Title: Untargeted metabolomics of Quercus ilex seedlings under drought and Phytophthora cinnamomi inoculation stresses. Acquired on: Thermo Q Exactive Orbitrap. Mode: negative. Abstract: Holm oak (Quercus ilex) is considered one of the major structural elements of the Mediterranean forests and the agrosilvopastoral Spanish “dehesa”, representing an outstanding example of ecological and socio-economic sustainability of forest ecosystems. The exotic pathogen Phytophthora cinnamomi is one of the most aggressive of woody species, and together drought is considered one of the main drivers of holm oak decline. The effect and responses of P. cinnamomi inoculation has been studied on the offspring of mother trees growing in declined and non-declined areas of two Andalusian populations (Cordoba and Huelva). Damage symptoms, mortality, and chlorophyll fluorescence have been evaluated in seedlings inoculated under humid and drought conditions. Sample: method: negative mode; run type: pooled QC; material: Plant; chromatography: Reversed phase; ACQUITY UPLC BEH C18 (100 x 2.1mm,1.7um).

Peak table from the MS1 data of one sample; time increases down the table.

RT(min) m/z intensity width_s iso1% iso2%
7.75 609.1799 5.5e5 4 - -
7.76 569.2236 4.1e6 5 33 -
7.76 112.9817 2.8e6 16 - -
7.76 337.1631 7.3e5 3 - -
7.76 567.2435 5.5e5 3 - -
7.76 799.1876 4.9e5 5 62 -
7.78 429.1739 1.8e6 3 18 -
7.78 607.2029 1.4e6 3 33 -
7.78 241.1056 1.2e6 3 - -
7.78 561.1966 9.2e5 4 - -
7.78 537.2342 6.4e5 4 - -
7.78 675.1899 4.4e5 3 - -
7.79 615.3019 4.9e6 4 33 9
7.79 683.2893 6.2e5 4 38 -
7.79 532.2181 5.4e5 3 - -
7.80 461.2392 3.9e6 4 27 -
7.80 529.2263 1.3e6 4 28 -
7.80 597.2915 1.2e6 4 27 -
7.80 215.1287 1.2e6 3 - -
7.80 569.2021 1.0e6 3 34 -
7.80 727.2579 4.9e5 4 - -
7.82 513.2321 1.6e6 6 28 -
7.82 551.2707 4.5e5 3 - -
7.82 836.5857 4.5e5 4 69 -
7.83 112.9815 2.4e6 15 - -
7.83 469.2288 1.7e6 4 24 -
7.83 549.2548 1.5e6 12 29 -
7.83 631.2030 1.3e6 4 34 -
7.83 601.3228 1.2e6 6 35 -
7.84 112.9822 2.5e6 5 - -
7.84 567.3383 1.8e6 5 30 -
7.84 627.2632 1.4e6 4 30 -
7.84 477.1764 7.7e5 6 33 -
7.86 179.0560 4.8e6 362 - -
7.86 739.1666 4.7e6 4 40 12
7.86 853.1593 6.4e5 5 60 -
7.86 493.2082 5.2e5 5 - -
7.87 603.3386 8.1e5 3 25 -
7.87 112.8189 6.4e5 12 - -
7.87 481.1711 5.6e5 4 - -
7.88 507.2441 2.6e6 4 27 -
7.88 587.2494 9.2e5 4 32 -
7.88 633.2551 7.7e5 3 - -
7.90 555.2231 1.3e6 4 40 -
7.90 495.1870 1.1e6 5 28 -
7.90 601.2285 7.3e5 4 - -
7.91 115.9205 3.5e6 34 - -
7.91 517.2285 1.7e6 4 30 -
7.91 615.2445 1.6e6 3 37 -
7.93 677.1504 3.4e6 4 34 10
7.93 221.9467 2.8e6 147 - -
7.93 481.2289 2.1e6 3 22 -
7.93 791.1439 1.5e6 4 38 -
7.93 549.2159 5.1e5 3 - -
7.93 613.1924 4.9e5 3 - -
7.93 525.2334 4.8e5 8 - -
7.94 117.9286 2.7e6 222 10 -
7.94 513.2312 1.3e6 4 31 -
7.94 695.4006 8.5e5 3 42 -
7.94 571.2756 8.3e5 4 - -
7.94 477.2341 6.1e5 4 - -
7.94 645.2742 5.9e5 9 - -
7.94 763.3884 5.1e5 2 - -
7.95 577.2862 3.6e6 8 30 -
7.95 493.2475 1.4e6 5 33 -
7.95 131.9442 1.3e6 59 - -
7.95 557.2600 7.7e5 8 33 -
7.95 459.2730 6.2e5 5 - -
7.95 397.2723 6.0e5 5 - -
7.97 739.1665 4.6e6 4 42 14
7.97 479.1557 3.6e6 4 24 -
7.97 577.2647 1.4e6 4 35 -
7.97 607.2755 5.6e5 4 - -
7.97 481.2078 5.2e5 3 - -
7.97 563.3070 5.2e5 6 - -
7.97 603.3021 4.8e5 3 - -
7.98 520.9095 4.3e6 80 - -
7.98 451.1972 3.7e6 4 27 -
7.98 853.1594 9.4e5 4 36 -
7.98 403.1971 5.6e5 5 - -
7.99 193.0868 1.7e6 4 - -
7.99 483.2446 9.3e5 4 21 -
7.99 307.0797 6.9e5 4 - -
7.99 565.3226 5.2e5 6 - -
8.01 91.0036 4.7e6 52 - -
8.01 305.0817 8.9e5 4 - -
8.01 637.3221 6.5e5 4 30 -
8.02 249.1105 3.6e6 3 13 -
8.02 183.1389 1.4e6 3 - -
8.02 797.1721 9.7e5 5 57 18
8.02 317.0980 9.2e5 3 - -
8.02 769.1774 6.9e5 4 - -
8.02 325.1055 6.6e5 3 - -
8.02 601.2288 6.4e5 5 34 -
8.02 347.0876 5.4e5 3 - -
8.02 509.2385 4.7e5 3 - -
8.02 385.0853 4.4e5 3 - -
8.03 551.3431 9.6e5 4 34 -
8.03 113.1533 4.7e5 17 - -
8.05 601.3226 3.8e6 6 29 7
